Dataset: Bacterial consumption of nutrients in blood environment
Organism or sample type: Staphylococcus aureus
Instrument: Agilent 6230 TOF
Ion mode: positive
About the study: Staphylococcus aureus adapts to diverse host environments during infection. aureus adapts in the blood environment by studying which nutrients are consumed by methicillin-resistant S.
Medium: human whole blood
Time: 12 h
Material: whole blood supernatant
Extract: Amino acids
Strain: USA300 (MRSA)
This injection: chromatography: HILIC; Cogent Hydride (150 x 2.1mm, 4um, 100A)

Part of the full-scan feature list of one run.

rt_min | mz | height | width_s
18.52 | 235.107 | 1.2e4 | 20
18.52 | 277.102 | 9.6e3 | 21
18.54 | 223.102 | 1.8e4 | 7
18.54 | 305.114 | 1.2e4 | 176
18.54 | 67.522 | 7.2e3 | 204
18.55 | 188.060 | 1.6e4 | 112
18.55 | 159.011 | 1.6e4 | 8
18.55 | 152.949 | 7.0e3 | 249
18.57 | 219.056 | 9.0e3 | 73
18.59 | 293.114 | 1.9e4 | 45
18.59 | 252.991 | 7.0e3 | 20
18.59 | 189.066 | 6.3e3 | 6
18.60 | 200.056 | 1.2e4 | 8
18.60 | 240.124 | 9.3e3 | 95
18.62 | 172.087 | 9.7e3 | 17
18.62 | 232.151 | 8.2e3 | 7
18.64 | 248.086 | 1.4e4 | 54
18.64 | 337.059 | 1.0e4 | 13
18.64 | 147.003 | 6.4e3 | 23
18.65 | 278.208 | 1.8e4 | 11
18.67 | 172.091 | 1.0e4 | 11
18.67 | 104.062 | 7.0e3 | 12
18.67 | 327.150 | 6.9e3 | 8
18.69 | 150.125 | 1.1e4 | 17
18.69 | 280.166 | 8.8e3 | 13
18.70 | 178.125 | 9.4e3 | 31
18.72 | 235.105 | 1.2e4 | 10
18.72 | 316.976 | 6.9e3 | 28
18.74 | 159.005 | 1.5e4 | 6
18.74 | 285.115 | 1.3e4 | 13
18.74 | 150.571 | 7.3e3 | 294
18.75 | 232.107 | 1.4e4 | 25
18.75 | 303.095 | 1.2e4 | 7
18.77 | 199.013 | 2.6e4 | 307
18.77 | 233.074 | 1.6e4 | 15
18.77 | 276.087 | 1.0e4 | 11
18.77 | 254.111 | 9.0e3 | 17
18.77 | 362.980 | 7.6e3 | 5
18.77 | 224.105 | 6.8e3 | 24
18.79 | 277.104 | 1.0e4 | 34
18.79 | 297.147 | 8.8e3 | 12
18.80 | 223.102 | 1.8e4 | 20
18.80 | 322.189 | 1.7e4 | 9
18.80 | 170.078 | 1.4e4 | 64
18.80 | 209.184 | 7.3e3 | 19
18.82 | 127.069 | 2.8e4 | 9
18.82 | 302.969 | 8.5e3 | 21
18.84 | 204.026 | 6.9e3 | 7
18.84 | 325.159 | 6.8e3 | 17
18.85 | 322.184 | 1.8e4 | 41
18.85 | 281.130 | 9.6e3 | 33
18.85 | 252.990 | 7.4e3 | 29
18.87 | 127.032 | 3.2e4 | 9
18.87 | 147.980 | 6.7e3 | 26
18.87 | 389.037 | 6.3e3 | 23
18.89 | 232.101 | 1.2e4 | 11
18.89 | 219.138 | 8.0e3 | 9
18.90 | 171.089 | 1.7e4 | 77
18.92 | 104.100 | 1.4e4 | 13
18.92 | 262.086 | 1.3e4 | 7
18.92 | 307.124 | 1.2e4 | 41
18.92 | 279.108 | 1.2e4 | 13
18.92 | 314.000 | 9.4e3 | 7
18.92 | 294.013 | 8.9e3 | 219
18.92 | 276.091 | 8.6e3 | 23
18.92 | 323.157 | 7.0e3 | 15
18.95 | 270.114 | 1.3e4 | 9
18.95 | 296.158 | 8.5e3 | 32
18.95 | 323.168 | 7.3e3 | 26
18.97 | 127.046 | 3.4e4 | 37
18.97 | 293.122 | 1.8e4 | 15
18.97 | 213.109 | 1.7e4 | 50
18.97 | 291.103 | 9.9e3 | 8
18.97 | 212.103 | 7.7e3 | 14
18.99 | 254.110 | 9.3e3 | 8
18.99 | 277.180 | 6.8e3 | 11
18.99 | 339.205 | 6.4e3 | 6
19.00 | 115.046 | 2.9e4 | 30
19.00 | 297.146 | 9.2e3 | 9
19.00 | 302.967 | 7.8e3 | 7
19.02 | 203.062 | 1.9e4 | 92
19.02 | 115.080 | 1.3e4 | 87
19.02 | 313.160 | 9.0e3 | 92
19.02 | 178.126 | 8.8e3 | 11
19.02 | 302.973 | 8.4e3 | 39
19.02 | 113.047 | 8.2e3 | 80
19.02 | 216.084 | 7.6e3 | 23
19.04 | 272.097 | 9.2e3 | 6
19.05 | 278.214 | 1.7e4 | 21
19.05 | 209.186 | 7.1e3 | 8
19.07 | 159.007 | 1.6e4 | 31
19.07 | 233.073 | 1.5e4 | 22
19.07 | 232.104 | 1.3e4 | 6
19.09 | 146.575 | 6.6e3 | 37
19.09 | 507.222 | 6.5e3 | 57
19.10 | 178.122 | 9.1e3 | 26
19.10 | 175.029 | 7.7e3 | 7
19.10 | 329.154 | 6.8e3 | 9
19.12 | 205.058 | 1.5e4 | 72
19.12 | 248.088 | 1.3e4 | 22
19.12 | 285.111 | 1.3e4 | 68
19.12 | 262.090 | 1.2e4 | 39
19.12 | 272.102 | 9.2e3 | 10
19.12 | 236.108 | 8.8e3 | 6
19.12 | 327.146 | 8.7e3 | 15
19.12 | 189.058 | 8.3e3 | 11
19.14 | 134.085 | 2.1e4 | 152
19.14 | 232.151 | 8.1e3 | 13
19.14 | 133.559 | 6.3e3 | 14
19.15 | 252.126 | 1.4e4 | 142
19.15 | 192.078 | 1.1e4 | 19
19.15 | 399.245 | 7.7e3 | 30
19.15 | 218.148 | 7.1e3 | 26
19.17 | 228.099 | 2.5e4 | 66
19.17 | 234.113 | 1.3e4 | 98
19.17 | 235.105 | 1.3e4 | 21
19.17 | 254.114 | 9.2e3 | 15
19.19 | 316.985 | 6.7e3 | 15
19.20 | 305.114 | 1.2e4 | 38
19.20 | 369.064 | 7.3e3 | 35
19.22 | 277.109 | 9.5e3 | 10
19.23 | 237.221 | 6.9e3 | 124
19.25 | 293.119 | 1.8e4 | 12
19.25 | 293.171 | 1.3e4 | 12
19.25 | 281.135 | 1.1e4 | 10
19.25 | 272.097 | 9.6e3 | 10
19.25 | 325.157 | 6.5e3 | 17
19.28 | 205.057 | 1.4e4 | 23
19.28 | 200.053 | 1.1e4 | 20
19.28 | 266.108 | 7.7e3 | 24
19.28 | 189.061 | 7.0e3 | 12
19.30 | 241.094 | 3.2e4 | 8
19.30 | 84.995 | 1.2e4 | 16
19.30 | 240.123 | 1.0e4 | 24
19.30 | 280.160 | 9.5e3 | 22
19.30 | 276.092 | 7.8e3 | 7
19.30 | 179.539 | 7.8e3 | 7
19.30 | 235.164 | 7.6e3 | 7
19.32 | 228.095 | 2.4e4 | 7
19.32 | 235.100 | 1.3e4 | 17
19.32 | 199.127 | 9.1e3 | 46
19.32 | 276.214 | 7.1e3 | 58
19.32 | 204.029 | 6.7e3 | 6
19.33 | 233.077 | 1.4e4 | 27
19.33 | 236.108 | 9.3e3 | 11
19.33 | 142.071 | 9.2e3 | 74
19.37 | 112.554 | 1.3e4 | 137
19.37 | 307.125 | 1.2e4 | 37
19.37 | 216.087 | 7.5e3 | 9
19.37 | 67.522 | 6.7e3 | 43
19.38 | 315.030 | 9.0e3 | 35
19.40 | 241.093 | 3.1e4 | 10
19.40 | 232.108 | 1.4e4 | 7
19.40 | 172.088 | 1.0e4 | 63
19.40 | 276.087 | 8.9e3 | 7
19.40 | 302.968 | 8.6e3 | 12
19.42 | 212.105 | 8.4e3 | 50
19.42 | 115.552 | 6.8e3 | 160
19.43 | 213.104 | 1.7e4 | 9
19.43 | 115.081 | 1.3e4 | 14
19.43 | 219.058 | 9.7e3 | 18
19.43 | 302.973 | 8.0e3 | 21
19.43 | 175.029 | 7.8e3 | 12
19.43 | 316.978 | 6.5e3 | 8
19.43 | 189.065 | 6.4e3 | 4
19.47 | 127.045 | 3.2e4 | 12
19.47 | 223.101 | 1.9e4 | 38
19.47 | 240.126 | 8.7e3 | 7
19.47 | 322.240 | 7.6e3 | 7
19.47 | 224.108 | 7.4e3 | 21
19.48 | 272.099 | 1.0e4 | 25
19.50 | 170.079 | 1.2e4 | 10
19.50 | 219.139 | 7.6e3 | 31
19.50 | 520.342 | 7.1e3 | 130
19.52 | 189.061 | 7.9e3 | 7
19.52 | 254.116 | 7.7e3 | 10
19.53 | 232.104 | 1.4e4 | 28
19.53 | 337.058 | 9.8e3 | 13
19.53 | 150.572 | 7.3e3 | 75
19.55 | 295.206 | 2.0e4 | 132
19.55 | 278.205 | 1.8e4 | 37
19.55 | 270.113 | 1.5e4 | 79
19.55 | 84.995 | 1.1e4 | 10
19.55 | 218.149 | 6.5e3 | 16
19.57 | 235.105 | 1.3e4 | 32
19.57 | 280.156 | 9.5e3 | 18
19.57 | 276.088 | 8.8e3 | 10
19.57 | 325.157 | 7.0e3 | 30
19.58 | 159.080 | 7.8e3 | 30
19.60 | 149.580 | 1.2e4 | 111
19.60 | 209.184 | 7.5e3 | 12
19.60 | 277.176 | 6.3e3 | 28
19.62 | 273.083 | 9.5e3 | 15
19.62 | 321.026 | 7.1e3 | 52
19.63 | 285.114 | 1.3e4 | 26
19.63 | 302.969 | 9.0e3 | 14
19.63 | 328.972 | 7.1e3 | 6
19.65 | 322.183 | 1.8e4 | 24
19.65 | 246.124 | 1.3e4 | 117
19.65 | 352.955 | 8.0e3 | 58
